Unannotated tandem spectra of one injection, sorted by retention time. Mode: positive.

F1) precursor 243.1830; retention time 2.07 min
95.0881  17.0; 102.0916  100.0; 102.1250  15.4; 123.1156  20.3; 125.1123  18.7; 128.1105  14.3; 134.0541  9.9; 164.9925  19.2
184.1483  14.8; 184.1699  15.4; 243.1805  71.4

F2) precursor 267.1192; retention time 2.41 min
181.1158  15.8; 202.0316  38.6; 209.0808  17.5; 211.9123  31.6; 212.9107  11.4; 249.1454  28.1; 267.1196  100.0

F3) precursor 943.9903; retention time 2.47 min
191.0630  18.0; 221.1216  23.4; 278.1489  30.5; 307.2219  17.2; 311.1789  20.3; 331.1661  18.0; 404.4866  25.0; 407.0218  25.8
423.1145  29.7; 426.9590  18.0; 433.9000  24.2; 492.7554  21.1; 517.4957  21.9; 553.6035  19.5; 574.0019  23.4; 630.7517  18.0
783.0180  23.4; 943.9962  100.0

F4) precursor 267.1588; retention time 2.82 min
99.0811  11.3; 111.0756  14.3; 133.0303  10.5; 141.0963  8.0; 164.9288  11.8; 167.0892  11.3; 201.0955  5.9; 203.0290  6.3
207.0182  7.1; 210.0896  8.4; 212.8931  9.2; 219.0682  9.2; 242.9974  9.2; 250.1142  6.7; 250.1646  10.1; 250.9401  6.7
267.1550  100.0

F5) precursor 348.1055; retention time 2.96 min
147.0286  29.8; 151.0424  29.8; 183.0705  27.4; 191.0382  29.0; 191.0658  27.4; 200.9741  26.6; 209.0518  25.8; 218.0408  30.6
220.0213  26.6; 231.0533  30.6; 250.0576  29.0; 254.0519  31.4; 255.0378  41.1; 263.1389  33.1; 287.0503  32.3; 299.8079  31.4
326.6588  29.0; 348.1028  100.0

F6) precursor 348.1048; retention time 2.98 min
96.0433  24.5; 109.0285  21.7; 113.0404  21.7; 140.0197  22.4; 163.0799  21.0; 189.0918  20.3; 195.0503  18.9; 213.0879  23.8
221.0141  21.0; 222.0568  28.7; 237.0584  25.9; 250.0514  21.7; 255.0612  20.3; 272.0532  45.5; 273.0577  20.3; 279.0066  21.7
291.0932  22.4; 348.1064  100.0

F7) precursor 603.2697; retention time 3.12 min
227.0587  23.7; 263.0760  17.9; 264.0894  13.0; 279.1329  9.9; 315.0092  10.3; 341.1152  9.9; 373.0105  12.6; 413.0990  11.1
415.0793  11.8; 415.1227  17.6; 415.1653  100.0; 415.3038  13.4; 416.1403  10.7; 416.1708  25.6; 417.1627  17.2; 523.9622  13.0
547.2960  13.7; 549.0958  16.4

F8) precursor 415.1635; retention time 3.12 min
97.0264  19.6; 195.0919  22.3; 200.0773  28.6; 227.0538  43.8; 228.1234  20.5; 244.8324  29.5; 245.0682  36.6; 247.0936  26.8
261.0400  22.3; 263.0819  91.1; 264.0759  26.8; 268.0492  24.1; 281.0878  25.9; 286.1198  32.2; 296.9527  24.1; 371.0093  24.1
397.2141  24.1; 415.1600  100.0

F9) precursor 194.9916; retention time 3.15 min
135.0893  23.1; 136.0818  22.3; 150.9959  16.1; 158.9758  43.1; 174.9827  15.4; 175.9535  19.2; 175.9799  27.7; 176.9796  100.0
177.0144  10.0; 177.9801  11.5; 185.1092  22.3; 194.9899  36.9

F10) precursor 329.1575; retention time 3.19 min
193.0862  5.8; 194.0892  6.5; 210.0696  3.2; 248.0997  5.5; 290.8963  4.6; 293.8622  4.4; 296.8397  3.7; 301.0750  6.7
301.1648  6.0; 310.8280  5.1; 312.1355  5.8; 324.6860  3.9; 327.1631  4.6; 329.1577  100.0

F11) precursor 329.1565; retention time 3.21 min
101.0593  11.7; 177.0541  8.7; 202.9296  9.0; 252.1434  9.0; 252.8712  11.7; 258.0851  11.0; 258.8695  12.3; 259.0874  10.3
263.1000  8.7; 283.1833  10.7; 286.9862  10.7; 293.1795  9.3; 298.1034  10.7; 309.8664  9.0; 313.0886  12.7; 313.2127  11.3
327.1424  17.3; 329.1565  100.0

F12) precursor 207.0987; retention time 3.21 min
90.0514  14.3; 174.9696  20.7; 186.1756  9.9; 189.9937  8.9; 207.0993  100.0

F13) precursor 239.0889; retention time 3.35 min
221.0742  24.6; 223.1369  11.2; 239.0886  100.0

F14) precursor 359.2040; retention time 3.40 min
191.1097  18.0; 199.1038  12.2; 228.0632  16.9; 253.2577  13.8; 254.0221  11.1; 262.9256  12.2; 293.0056  12.7; 299.0703  15.9
310.1293  10.1; 312.9202  12.2; 317.1538  13.2; 319.7917  6.3; 320.0945  8.5; 320.8966  10.6; 331.2022  15.3; 340.8797  18.0
357.1781  12.7; 359.2043  100.0

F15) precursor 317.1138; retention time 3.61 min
102.9662  23.3; 130.1248  25.9; 133.0718  25.0; 149.0621  31.0; 177.0093  27.6; 183.9975  23.3; 185.0350  37.9; 186.1649  22.4
188.0226  23.3; 219.0089  31.9; 250.0830  26.7; 251.2275  22.4; 261.1079  26.7; 267.0432  22.4; 300.9852  22.4; 314.1089  25.9
315.1733  22.4; 317.1169  100.0

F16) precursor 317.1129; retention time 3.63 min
85.0305  16.2; 107.0493  50.7; 130.1157  16.2; 133.1017  17.6; 144.1191  18.9; 185.0390  26.3; 219.0184  18.9; 227.0752  23.6
232.9282  31.1; 244.1601  20.3; 247.1879  16.9; 290.9712  22.3; 291.1172  18.2; 299.1535  17.6; 300.9231  18.2; 309.0522  16.9
315.0698  17.6; 317.1157  100.0

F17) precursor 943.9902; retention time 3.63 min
160.0551  22.1; 245.0229  17.9; 357.1411  17.9; 366.0324  25.0; 426.0054  13.6; 476.8224  13.6; 520.3907  25.0; 572.8200  24.3
573.4636  17.1; 632.3991  17.1; 726.2762  14.3; 801.1276  17.9; 810.0979  15.7; 866.9025  22.1; 884.1617  17.9; 925.7590  15.7
937.9904  22.1; 943.9884  100.0

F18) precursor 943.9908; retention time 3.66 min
206.1336  19.4; 216.0310  20.1; 379.1547  14.4; 435.2366  18.0; 435.4402  19.4; 493.1796  13.7; 601.3045  15.8; 603.9053  18.7
614.2261  15.8; 708.7835  17.3; 745.2618  17.3; 789.0699  19.4; 812.7058  16.6; 823.8198  20.1; 865.4239  23.0; 893.7075  22.3
907.2969  40.3; 943.9942  100.0

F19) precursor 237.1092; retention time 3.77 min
219.0922  20.8; 237.1102  100.0

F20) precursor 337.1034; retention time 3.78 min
187.0247  75.0; 220.9177  62.5; 260.1500  78.2; 284.8856  59.4; 288.6997  46.9; 289.1228  90.6; 295.1440  68.8; 303.0793  68.8
320.2270  96.9; 335.1542  100.0; 335.1863  87.5

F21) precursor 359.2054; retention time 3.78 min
95.0457  13.9; 142.9382  10.9; 171.0643  16.8; 179.1061  14.9; 223.1105  11.9; 232.8553  11.9; 275.1220  10.9; 301.1547  8.4
303.1278  10.9; 310.1650  11.4; 313.9715  17.3; 321.0257  13.9; 325.2032  10.9; 338.9235  14.4; 343.1565  17.3; 357.2315  10.4
357.2805  8.9; 359.2030  100.0

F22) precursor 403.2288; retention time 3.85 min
121.0540  14.8; 133.1038  11.7; 167.0661  16.1; 213.1344  13.6; 231.1412  18.5; 266.1128  17.3; 314.0734  16.7; 339.8512  13.6
346.9366  14.2; 347.2148  12.3; 350.8870  13.0; 361.2281  13.0; 382.9179  16.1; 383.2492  13.6; 393.1209  15.4; 401.2159  14.2
401.2889  13.0; 403.2302  100.0

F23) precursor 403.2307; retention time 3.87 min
117.0561  12.9; 153.0882  12.9; 167.0714  11.6; 213.1164  13.8; 217.1419  10.2; 227.1261  11.6; 228.1296  11.1; 247.0751  10.2
257.1360  11.6; 267.0527  12.4; 287.1552  12.4; 303.0582  11.6; 363.8979  12.0; 368.8723  11.1; 377.0022  12.0; 386.8916  10.2
401.1575  11.6; 403.2295  100.0

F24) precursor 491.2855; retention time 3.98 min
107.0824  9.0; 203.0290  7.8; 227.1229  10.2; 273.0840  8.7; 310.2312  7.5; 315.1719  9.3; 365.1219  8.7; 387.0715  8.4
387.8359  10.5; 389.1940  9.0; 395.9451  7.2; 426.5024  7.2; 445.8998  8.1; 451.2860  9.0; 473.0547  8.4; 474.2162  7.5
489.2290  8.1; 491.2804  100.0

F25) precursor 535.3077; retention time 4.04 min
133.0647  11.8; 165.1053  15.4; 168.0740  13.8; 175.1487  15.9; 261.1043  12.3; 328.9229  12.3; 332.1017  12.8; 355.1374  12.8
395.4656  20.5; 401.2488  13.8; 407.8377  17.4; 408.1313  13.8; 440.3075  13.3; 477.7395  16.9; 519.8494  12.3; 522.6683  15.9
522.7730  15.9; 535.3109  100.0

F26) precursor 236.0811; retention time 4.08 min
111.0437  4.1; 124.0479  4.7; 128.0274  4.6; 141.0231  5.1; 145.0199  7.9; 150.0358  5.3; 155.0671  7.2; 155.1252  4.2
159.0714  4.8; 163.0274  10.8; 172.0605  5.5; 181.0500  5.1; 202.9951  4.7; 214.0863  11.5; 221.0299  5.6; 223.0697  6.1
229.0388  5.9; 236.0812  100.0

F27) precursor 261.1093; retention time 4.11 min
99.0059  92.3; 113.0510  100.0; 121.0650  80.8; 173.9912  76.9; 193.2301  23.1; 215.1277  92.3; 231.9352  61.6; 243.1528  73.1
250.9844  76.9

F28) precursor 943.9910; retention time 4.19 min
220.0897  12.9; 223.0957  10.9; 228.0066  14.4; 329.1874  12.9; 398.2396  11.4; 427.2397  12.9; 456.2970  15.4; 463.2573  10.4
592.3010  11.4; 620.7252  13.4; 685.7170  10.9; 735.1266  11.4; 740.4330  13.4; 780.7143  12.9; 795.4677  16.4; 843.9086  11.9
903.1948  20.4; 944.0002  100.0

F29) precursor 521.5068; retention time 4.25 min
215.0635  19.8; 228.0935  24.1; 257.0594  31.9; 263.0680  26.7; 291.1103  20.7; 373.2293  20.7; 424.4652  24.1; 427.0375  25.9
442.4920  21.6; 454.9277  24.1; 457.2993  24.1; 471.8170  21.6; 482.2733  22.4; 488.2746  34.5; 498.5107  26.7; 503.3152  23.3
507.5054  100.0; 507.9948  31.9

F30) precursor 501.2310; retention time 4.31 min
158.9660  12.8; 195.0782  9.7; 207.0098  9.3; 209.0549  9.3; 231.0687  10.2; 247.0250  14.2; 261.1079  14.2; 277.0078  15.5
298.9709  11.5; 331.0904  13.3; 355.0703  13.3; 396.4132  15.9; 399.0384  11.1; 455.9521  14.2; 458.2768  11.5; 461.9248  11.9
485.8399  14.2; 501.2339  100.0

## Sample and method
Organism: Homo sapiens
Mass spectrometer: maXis
Method: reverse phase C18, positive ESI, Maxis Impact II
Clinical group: healthy
Material: skin swab, armpit
Time: Week 7
Data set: Lululemon clothes study
Tags: clothes, beauty
